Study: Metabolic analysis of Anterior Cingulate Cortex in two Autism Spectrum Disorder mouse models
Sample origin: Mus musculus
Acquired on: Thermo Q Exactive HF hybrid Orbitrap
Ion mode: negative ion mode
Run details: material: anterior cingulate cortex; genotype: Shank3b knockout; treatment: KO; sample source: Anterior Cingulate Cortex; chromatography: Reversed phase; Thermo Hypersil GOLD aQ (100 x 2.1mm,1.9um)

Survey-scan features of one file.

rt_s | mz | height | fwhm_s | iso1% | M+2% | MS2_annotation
72 | 363.927 | 1.7e6 | 3 | - | - |
72 | 165.041 | 1.6e6 | 4 | - | - | C5H9O6-
72 | 307.075 | 1.5e6 | 3 | - | - |
72 | 161.046 | 1.5e6 | 5 | - | - |
72 | 204.005 | 1.4e6 | 3 | - | - |
72 | 321.039 | 1.4e6 | 3 | 19 | - |
73 | 124.008 | 1.5e8 | 4 | 2 | 4 |
73 | 175.025 | 1.1e8 | 3 | 6 | 1 | C6H7O6-
73 | 179.057 | 2.2e7 | 6 | 6 | - |
73 | 215.034 | 2.1e7 | 3 | 6 | 33 |
73 | 239.078 | 1.4e7 | 6 | 9 | - |
73 | 271.005 | 1.3e7 | 4 | 4 | 8 | C4H12N2NaO6S2-
73 | 181.967 | 5.0e6 | 4 | - | - |
73 | 135.030 | 4.1e6 | 7 | - | - |
73 | 293.044 | 3.3e6 | 3 | - | - |
73 | 249.023 | 2.5e6 | 3 | - | - | C4H13N2O6S2-
73 | 309.018 | 2.3e6 | 3 | - | - |
73 | 406.939 | 1.9e6 | 3 | - | - |
73 | 183.964 | 1.8e6 | 4 | - | - |
73 | 105.020 | 1.5e6 | 3 | - | - |
73 | 295.002 | 1.4e6 | 4 | - | - |
73 | 390.964 | 1.4e6 | 3 | - | - |
73 | 225.062 | 1.3e6 | 6 | - | - |
74 | 102.057 | 1.1e7 | 7 | 5 | - |
74 | 286.979 | 1.1e7 | 4 | - | - |
74 | 104.036 | 3.8e6 | 5 | - | - |
74 | 142.999 | 3.1e6 | 4 | - | - |
74 | 197.941 | 2.9e6 | 4 | - | - |
74 | 131.047 | 2.2e6 | 5 | - | - |
74 | 203.021 | 2.0e6 | 5 | - | - |
74 | 208.986 | 1.5e6 | 5 | - | - |
74 | 433.976 | 1.5e6 | 4 | - | - |
74 | 288.976 | 1.5e6 | 4 | - | - |
74 | 218.995 | 1.2e6 | 5 | - | - |
74 | 145.062 | 6.3e7 | 5 | 5 | - |
74 | 292.060 | 5.9e6 | 4 | 6 | - |
74 | 308.034 | 4.7e6 | 4 | 7 | - |
74 | 127.052 | 4.3e6 | 5 | - | - | C5H7N2O2-
74 | 308.100 | 3.5e6 | 5 | 12 | - |
74 | 313.114 | 2.5e6 | 5 | - | - |
74 | 206.011 | 2.2e6 | 6 | - | - |
74 | 329.088 | 1.4e6 | 5 | - | - |
74 | 272.087 | 1.2e6 | 5 | - | - |
75 | 201.039 | 6.1e7 | 5 | 6 | 1 |
75 | 257.077 | 1.3e7 | 4 | 8 | - |
75 | 236.022 | 7.0e6 | 4 | - | - |
75 | 269.089 | 6.4e6 | 4 | 8 | - |
75 | 251.996 | 6.0e6 | 5 | - | - |
75 | 273.050 | 5.5e6 | 5 | - | - |
75 | 230.065 | 5.3e6 | 4 | - | - |
75 | 118.052 | 5.2e6 | 5 | 4 | - | C4H9NO3 [M-H]-
75 | 216.050 | 2.7e6 | 4 | - | - |
75 | 146.984 | 1.9e6 | 4 | - | - |
75 | 286.103 | 1.3e6 | 4 | - | - |
75 | 232.024 | 1.3e6 | 5 | - | - |
76 | 217.013 | 2.5e7 | 4 | 6 | 6 |
76 | 171.028 | 1.6e7 | 5 | 5 | - |
76 | 187.002 | 6.4e6 | 5 | 5 | 7 |
76 | 227.066 | 3.8e6 | 6 | 6 | - |
76 | 200.055 | 2.3e6 | 5 | - | - |
76 | 214.071 | 2.2e6 | 5 | - | - |
76 | 243.040 | 2.0e6 | 6 | 17 | - |
76 | 246.039 | 1.9e6 | 4 | - | - |
76 | 184.060 | 1.8e6 | 6 | - | - |
76 | 216.029 | 1.3e6 | 5 | - | - |
79 | 283.115 | 3.1e7 | 5 | 7 | 1 |
79 | 299.088 | 3.0e7 | 5 | 9 | 7 |
79 | 130.063 | 2.1e7 | 6 | 4 | - |
79 | 242.077 | 1.4e7 | 4 | 6 | - |
79 | 258.051 | 7.7e6 | 4 | 7 | 7 |
79 | 468.115 | 5.2e6 | 3 | - | - |
79 | 452.141 | 5.1e6 | 3 | - | - |
79 | 298.114 | 3.6e6 | 4 | - | - |
79 | 314.088 | 3.2e6 | 4 | - | - |
79 | 240.050 | 2.9e6 | 5 | - | - |
79 | 293.034 | 2.8e6 | 4 | - | - |
79 | 479.069 | 2.7e6 | 4 | 13 | 16 |
79 | 408.021 | 2.3e6 | 6 | 13 | 14 |
79 | 277.060 | 2.3e6 | 4 | 9 | - |
79 | 310.043 | 2.2e6 | 6 | - | - |
79 | 550.118 | 2.0e6 | 4 | - | - |
79 | 381.092 | 1.9e6 | 4 | - | - |
79 | 495.044 | 1.8e6 | 4 | 15 | 19 |
79 | 397.066 | 1.8e6 | 4 | - | - |
79 | 241.093 | 1.5e6 | 4 | - | - |
79 | 577.047 | 1.4e6 | 4 | - | - |
79 | 392.047 | 1.3e6 | 6 | 11 | - |
79 | 271.104 | 1.3e6 | 8 | - | - |
79 | 189.058 | 1.3e6 | 4 | - | - |
79 | 326.017 | 1.3e6 | 6 | - | - |
79 | 310.116 | 1.3e6 | 6 | - | - |
79 | 566.092 | 1.3e6 | 4 | - | - |
80 | 128.036 | 4.0e7 | 4 | 5 | 1 | C5H6NO3-
80 | 212.066 | 1.9e7 | 6 | 6 | - |
80 | 228.040 | 1.4e7 | 6 | 7 | 6 | C4H11N3O6P-
80 | 281.088 | 9.9e6 | 4 | 8 | 20 |
80 | 297.062 | 9.4e6 | 4 | 10 | - |
80 | 210.039 | 3.6e6 | 5 | - | - |
80 | 154.063 | 2.8e6 | 7 | 6 | - |
80 | 240.061 | 1.6e6 | 4 | - | - |
